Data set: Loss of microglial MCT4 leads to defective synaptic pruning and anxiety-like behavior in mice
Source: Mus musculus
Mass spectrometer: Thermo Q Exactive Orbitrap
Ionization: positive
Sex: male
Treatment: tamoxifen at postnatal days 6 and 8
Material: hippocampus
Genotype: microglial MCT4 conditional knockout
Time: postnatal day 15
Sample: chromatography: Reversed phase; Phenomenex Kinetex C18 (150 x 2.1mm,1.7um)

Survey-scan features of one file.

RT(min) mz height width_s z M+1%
1.20 194.022 4.0e4 9 - -
1.20 209.974 3.5e4 2 - -
1.20 136.076 3.4e4 3 - -
1.20 253.008 3.0e4 1 - -
1.20 198.001 1.5e5 37 - -
1.20 188.458 9.4e4 19 - -
1.20 117.982 7.3e4 25 - -
1.20 179.991 5.0e4 37 - -
1.20 355.876 4.6e4 8 - -
1.21 68.993 4.0e5 4 - -
1.21 90.507 1.4e5 14 - -
1.21 112.520 6.6e4 6 - -
1.21 127.967 5.8e4 45 - -
1.21 77.001 5.5e4 14 - -
1.21 82.537 3.9e5 59 - -
1.21 231.084 4.1e4 4 - -
1.21 72.009 4.1e4 5 - -
1.21 153.033 3.2e4 6 - -
1.21 181.123 2.8e4 3 - -
1.22 199.988 6.0e5 47 - -
1.22 104.030 4.9e5 42 - -
1.22 113.960 1.6e5 7 - -
1.22 183.986 1.2e5 2 - -
1.22 227.983 1.0e5 45 - -
1.22 144.043 7.9e4 17 - -
1.22 116.524 5.2e4 17 - -
1.22 115.017 4.5e4 5 - -
1.22 126.537 4.4e4 11 - -
1.22 211.132 3.9e4 5 - -
1.23 82.022 3.0e5 39 - -
1.23 96.961 1.4e5 46 - -
1.23 163.491 1.0e5 9 - -
1.23 174.999 9.0e4 13 - -
1.23 111.023 8.1e4 4 - -
1.23 200.985 6.4e4 8 - -
1.23 277.965 5.8e4 21 - -
1.23 142.978 5.7e4 24 - -
1.23 110.026 5.7e4 7 - -
1.23 184.990 4.8e4 12 - -
1.23 124.087 4.6e4 9 - -
1.23 111.537 4.5e4 8 - -
1.23 140.982 4.2e4 28 - -
1.23 247.965 4.1e4 16 - -
1.23 129.959 3.7e4 3 - -
1.23 113.970 3.5e4 2 - -
1.23 127.972 3.5e4 2 - -
1.23 151.006 3.2e4 4 - -
1.23 93.016 3.1e4 3 - -
1.23 84.081 7.9e4 63 - -
1.23 119.037 6.7e4 5 - -
1.23 119.025 4.1e4 5 - -
1.24 220.891 4.5e4 17 - -
1.24 189.980 3.9e4 7 - -
1.25 118.065 5.4e4 21 - -
1.25 269.284 3.4e4 5 - -
1.25 165.983 3.0e4 2 - -
1.25 171.993 4.8e5 40 - -
1.25 207.985 2.1e5 40 - -
1.25 110.017 1.8e5 8 - -
1.25 116.962 1.3e5 53 - -
1.25 156.966 8.2e4 33 - -
1.25 339.860 4.9e4 27 - -
1.25 131.969 3.9e4 5 - -
1.25 124.041 3.8e4 2 - -
1.25 366.865 3.7e4 4 - -
1.25 176.041 3.6e4 3 - -
1.26 176.972 2.5e5 40 - -
1.26 107.518 7.2e4 5 - -
1.26 146.961 7.1e4 51 - -
1.26 190.993 6.9e4 26 - -
1.26 94.547 6.4e4 24 - -
1.26 125.038 5.7e4 26 - -
1.26 184.990 5.5e4 2 - -
1.26 189.477 5.4e4 6 - -
1.26 130.978 5.3e4 38 - -
1.26 98.961 4.2e4 5 - -
1.26 166.991 4.1e4 13 - -
1.26 131.011 4.1e4 14 - -
1.26 280.962 3.9e4 6 - -
1.26 99.516 3.7e4 5 - -
1.26 173.117 3.4e4 7 - -
1.26 100.030 3.3e4 2 - -
1.26 227.201 3.0e4 3 - -
1.26 139.999 2.7e4 3 - -
1.26 133.979 2.6e4 2 - -
1.26 113.969 9.3e4 3 - -
1.26 95.086 6.9e4 64 - -
1.26 101.509 5.7e4 37 - -
1.26 164.136 3.6e4 13 - -
1.26 285.893 3.0e4 3 - -
1.27 195.138 3.2e4 6 - -
1.27 100.039 3.2e4 6 - -
1.27 98.071 2.8e4 3 - -
1.28 98.509 1.2e5 9 - -
1.28 114.961 7.4e4 53 - -
1.28 77.001 5.2e4 8 - -
1.29 230.009 3.8e4 8 - -
1.29 139.497 3.3e4 5 - -
1.29 234.170 3.1e4 2 - -
1.29 227.128 3.0e4 3 - -
1.29 100.014 6.6e4 29 - -
1.30 168.963 4.1e4 12 - -
1.30 123.117 3.4e4 5 - -
1.30 129.959 3.0e4 1 - -
1.30 85.029 2.5e4 3 - -
1.31 133.975 9.7e4 11 - -
1.31 111.023 9.2e4 7 - -
1.31 125.096 5.1e4 52 - -
1.31 100.051 3.7e4 2 - -
1.31 296.971 3.6e4 3 - -
1.31 181.122 3.2e4 12 - -
1.31 168.010 2.9e4 4 - -
1.32 114.972 2.3e5 54 - -
1.32 213.979 5.7e4 11 - -
1.32 115.979 4.8e4 25 - -
1.32 106.992 4.0e4 21 - -
1.32 137.096 3.7e4 36 - -
1.32 136.076 3.3e4 5 - -
1.32 212.001 3.3e4 7 - -
1.32 131.082 3.3e4 13 - -
1.32 130.492 4.6e4 4 - -
1.32 172.019 3.4e4 7 - -
1.33 87.092 4.1e4 1 - -
1.33 417.846 3.8e4 5 - -
1.33 167.107 4.1e4 10 - -
1.34 94.065 4.4e4 27 - -
1.34 141.051 4.3e4 5 - -
1.34 148.532 3.7e4 9 - -
1.34 128.046 3.6e4 7 - -
1.34 118.032 3.3e4 3 - -
1.34 225.132 3.2e4 4 - -
1.34 133.927 3.1e4 5 - -
1.34 131.049 3.0e4 4 - -
1.34 167.006 3.0e4 3 - -
1.34 116.002 7.6e5 36 - -
1.34 129.979 5.2e5 51 - -
1.34 271.916 3.9e5 25 - -
1.34 102.970 3.8e5 21 - -
1.34 120.981 2.8e5 9 - -
1.34 287.889 2.8e5 32 - -
1.34 200.972 2.4e5 54 - -
1.34 157.974 2.0e5 32 - -
1.34 307.083 2.0e5 8 2 32
1.34 151.036 2.0e5 42 - -
1.34 130.967 1.9e5 44 - -
1.34 186.981 1.5e5 54 - -
1.34 236.939 1.3e5 42 - -
1.34 220.935 1.3e5 7 - -
1.34 118.943 1.2e5 18 - -
1.34 99.044 9.6e4 63 - -
1.34 162.008 9.5e4 17 - -
1.34 100.932 9.1e4 33 - -
1.34 152.947 9.0e4 22 - -
1.34 118.968 7.3e4 32 - -
1.34 288.922 7.1e4 13 - -
1.34 230.890 6.6e4 9 - -
1.34 149.060 5.4e4 19 - -
1.34 110.027 5.1e4 16 - -
1.34 145.990 4.8e4 31 - -
1.34 121.101 4.3e4 26 - -
1.34 285.893 4.3e4 9 - -
1.34 123.965 3.6e4 6 - -
1.34 158.045 3.0e4 7 - -
1.35 148.019 5.1e5 42 - -
1.35 186.956 4.6e5 42 - -
1.35 139.982 4.5e5 42 - -
1.35 139.963 3.9e5 54 - -
1.35 84.960 3.4e5 48 - -
1.35 72.937 2.9e5 19 - -
1.35 90.948 2.8e5 31 - -
1.35 90.977 2.6e5 32 - -
1.35 148.977 2.5e5 33 - -
1.35 108.958 2.2e5 25 - -
1.35 236.907 1.3e5 15 - -
1.35 255.944 9.4e4 15 - -
1.35 298.877 9.2e4 15 - -
1.35 139.048 8.8e4 6 - -
1.35 238.928 8.0e4 31 - -
1.35 248.901 7.5e4 21 - -
1.35 208.191 7.5e4 25 - -
1.35 276.897 7.1e4 31 - -
1.35 162.967 6.8e4 8 - -
1.35 187.964 5.8e4 14 - -
1.35 168.920 5.7e4 43 - -
1.35 223.523 5.5e4 7 - -
1.35 214.518 5.4e4 9 - -
1.35 227.201 5.2e4 6 - -
1.35 213.019 5.2e4 3 - -
1.35 288.942 5.0e4 26 - -
1.35 183.982 4.8e4 8 - -
1.35 264.990 4.6e4 6 - -
1.35 110.009 3.3e4 3 - -
1.35 88.952 3.3e4 4 - -
1.35 325.043 3.1e4 2 - -
1.35 220.891 4.6e4 17 - -
1.36 112.510 4.6e4 3 - -
1.36 112.520 4.3e4 8 - -
1.36 189.980 3.1e4 3 - -
1.36 271.001 3.1e4 5 - -
1.37 136.953 6.0e4 13 - -
1.37 135.970 5.4e4 32 - -
1.37 72.009 3.6e4 11 - -
1.37 184.485 2.8e4 3 - -
1.37 158.973 6.4e4 37 - -
1.37 100.024 5.7e4 48 - -
1.38 391.284 3.2e4 1 - -
1.38 112.956 2.9e4 3 - -
1.38 152.057 2.8e4 7 - -
1.38 79.520 1.2e5 21 - -
1.38 108.518 6.5e4 25 - -
1.39 93.016 5.4e4 17 - -
1.39 608.088 3.5e4 5 - -
1.39 127.972 3.4e4 5 - -
1.39 211.132 3.2e4 4 - -
1.39 81.014 8.3e4 18 - -
1.39 157.021 4.3e4 7 - -
1.40 142.962 1.9e5 52 - -
1.40 91.025 1.7e5 43 - -
1.40 132.975 1.5e5 52 - -
1.40 102.030 1.1e5 9 - -
1.40 155.013 8.0e4 51 - -
1.40 160.970 6.4e4 26 - -
1.40 141.953 5.6e4 7 - -
1.40 225.132 4.0e4 6 - -
1.40 241.216 3.7e4 7 - -
1.40 158.081 2.6e4 4 - -
1.41 73.065 1.6e5 55 - -
1.41 183.986 1.2e5 4 - -
1.41 116.972 9.9e4 31 - -
1.41 140.962 8.6e4 28 - -
1.41 119.037 7.1e4 14 - -
1.41 177.980 5.6e4 30 - -
1.41 204.967 5.3e4 14 - -
1.41 151.938 5.0e4 28 - -
1.41 197.993 4.5e4 9 - -
1.41 181.084 4.3e4 7 - -
1.41 100.051 4.2e4 4 - -
1.41 366.865 3.8e4 9 - -
1.41 123.117 3.6e4 9 - -
1.41 125.003 3.5e4 10 - -
1.41 144.066 3.4e4 5 - -
1.41 219.988 3.2e4 3 - -
1.41 123.965 3.1e4 6 - -
1.41 223.523 3.0e4 4 - -
1.41 166.991 2.8e4 4 - -
1.41 184.961 2.7e4 2 - -
1.41 132.531 2.9e4 2 - -
1.41 87.055 2.8e4 4 - -
1.42 144.957 5.5e4 34 - -
1.42 112.021 5.3e4 20 - -
1.42 228.232 3.2e4 3 - -
1.42 181.015 3.1e4 3 - -
1.42 117.970 2.7e4 2 - -
1.43 100.033 2.1e5 32 - -
1.43 110.017 1.5e5 6 - -
1.43 105.520 7.3e4 13 - -
1.43 78.500 4.6e4 2 - -
1.43 112.520 4.0e4 2 - -
1.43 227.201 3.0e4 1 - -
1.44 100.112 3.5e4 4 - -
1.44 250.147 2.8e4 3 - -
1.44 391.284 4.2e4 18 - -
1.44 88.525 3.9e4 11 - -
1.45 111.023 6.0e4 2 - -
1.45 305.098 5.6e4 6 - -
1.45 201.991 4.6e4 15 - -
1.45 141.965 4.2e4 5 - -
1.45 150.996 3.9e4 3 - -
1.45 173.079 3.5e4 4 - -
1.45 109.065 3.3e4 3 - -
1.45 213.185 2.7e4 4 - -
1.46 113.960 1.6e5 10 - -
1.46 182.978 1.0e5 13 - -
1.46 305.900 8.1e4 19 - -
1.46 70.514 7.7e4 16 - -
1.46 180.160 4.1e4 14 - -
1.46 173.117 4.1e4 5 - -
1.46 133.927 4.0e4 5 - -
1.46 197.154 3.8e4 10 - -
1.46 195.138 3.7e4 22 - -
1.46 91.529 3.6e4 6 - -
1.46 232.928 3.4e4 3 - -
1.46 136.076 3.2e4 7 - -
1.46 140.951 3.0e4 8 - -
1.46 128.046 2.9e4 4 - -
1.46 106.029 4.1e4 9 - -
1.46 172.019 3.7e4 7 - -
1.46 97.065 3.6e4 8 - -
1.46 139.112 2.9e4 7 - -
1.47 101.528 8.5e4 5 - -
1.47 111.023 6.1e4 1 - -
1.47 155.071 3.9e4 8 - -
1.47 67.510 3.6e4 7 - -
1.47 226.016 3.2e4 5 - -
1.47 93.024 3.1e4 3 - -
1.47 127.076 9.6e4 63 - -
1.47 81.070 6.4e4 59 - -
1.47 157.086 4.9e4 38 - -
1.47 159.962 4.7e4 31 - -
1.47 112.956 4.1e4 3 - -
1.47 275.960 3.4e4 10 - -
1.47 190.979 3.3e4 3 - -
1.47 225.996 3.0e4 2 - -
1.48 97.534 5.2e4 9 - -
1.48 154.999 5.0e4 4 - -
1.48 97.076 4.4e4 5 - -
1.48 106.992 4.2e4 10 - -
1.48 167.107 3.9e4 16 - -
1.48 117.028 5.8e4 7 - -
1.48 112.519 4.5e4 3 - -
1.49 154.984 1.4e5 10 - -
1.49 107.517 6.0e4 22 - -
1.49 167.977 4.6e4 30 - -
1.49 142.991 3.5e4 3 - -
1.49 133.979 2.9e4 3 - -
1.49 257.968 2.6e4 3 - -
1.49 167.020 2.4e4 1 - -
1.50 289.927 6.2e4 22 - -
1.50 89.002 4.9e4 8 - -
1.50 130.492 4.5e4 10 - -
1.50 269.284 4.3e4 23 - -
1.50 120.015 4.1e4 6 - -
1.50 155.001 3.8e4 3 - -
1.50 170.958 3.6e4 3 - -
1.50 214.518 3.3e4 3 - -
1.50 153.033 2.8e4 2 - -
1.50 199.076 2.7e4 3 - -
1.50 133.975 8.0e4 3 - -
1.50 143.107 3.0e4 3 - -
1.51 112.510 3.7e4 7 - -
1.51 305.098 3.2e4 3 - -
1.51 68.993 3.3e5 5 - -
1.51 100.510 3.0e5 53 - -
1.51 110.016 1.7e5 7 - -
1.51 182.977 9.8e4 7 - -
1.51 138.986 5.2e4 29 - -
1.51 131.969 4.0e4 3 - -
1.51 417.846 3.5e4 2 - -
1.51 97.040 3.1e4 4 - -
1.51 168.010 2.8e4 3 - -
1.51 405.010 2.5e4 3 - -
1.52 154.942 4.1e4 5 - -
1.52 132.531 3.8e4 6 - -
1.52 139.112 3.1e4 3 - -
1.53 102.037 1.1e5 4 - -
1.53 131.979 4.5e4 7 - -
1.53 141.953 4.4e4 6 - -
1.53 78.500 3.5e4 4 - -
1.53 129.959 2.8e4 5 - -
1.53 231.084 2.0e4 4 - -
1.54 124.544 4.0e4 7 - -
1.54 227.128 3.1e4 3 - -
1.54 127.112 2.9e4 3 - -
1.54 119.957 2.5e4 2 - -
1.54 213.185 2.5e4 4 - -
1.55 87.004 4.2e5 35 - -
1.55 100.033 1.8e5 10 - -
1.55 118.065 2.5e4 4 - -
1.55 102.030 8.7e4 5 - -
1.55 117.982 3.6e4 4 - -
1.55 319.114 2.4e4 4 - -
1.56 77.999 6.4e5 51 - -
1.56 119.025 4.4e4 4 - -
1.57 68.993 3.3e5 3 - -
1.57 154.984 1.3e5 10 - -
1.57 183.985 1.2e5 7 - -
1.57 154.999 7.3e4 3 - -
1.57 170.563 4.4e4 5 - -
1.57 124.039 4.1e4 3 - -
1.57 139.999 2.6e4 6 - -
1.57 134.973 6.8e4 50 - -
1.57 228.232 4.2e4 7 - -
1.57 211.132 4.2e4 11 - -
1.57 88.525 3.2e4 6 - -
1.57 123.964 3.1e4 5 - -
1.57 166.087 2.3e4 2 - -
1.58 169.086 7.5e4 66 - -
1.58 181.122 3.3e4 9 - -
1.58 85.028 3.1e4 4 - -
1.59 112.510 3.3e4 3 - -
1.59 127.112 3.0e4 3 - -
1.59 93.015 2.8e4 3 - -
1.60 140.951 2.9e4 3 - -
1.60 110.027 4.1e4 10 - -
1.60 250.147 2.8e4 4 - -
1.60 103.532 2.8e4 3 - -
1.61 123.117 4.0e4 9 - -
1.61 307.585 3.6e4 2 - -
1.61 187.964 3.4e4 8 - -
1.61 132.066 2.8e4 1 - -
1.61 182.978 8.8e4 11 - -
1.62 110.016 1.5e5 5 - -
1.62 104.107 1.3e5 10 - -
1.62 173.117 4.0e4 9 - -
1.62 142.978 3.7e4 5 - -
1.62 126.028 3.4e4 4 - -
1.62 78.500 3.0e4 2 - -
1.62 138.055 2.3e4 3 - -
1.62 68.993 3.3e5 2 - -
1.62 227.201 4.2e4 12 - -
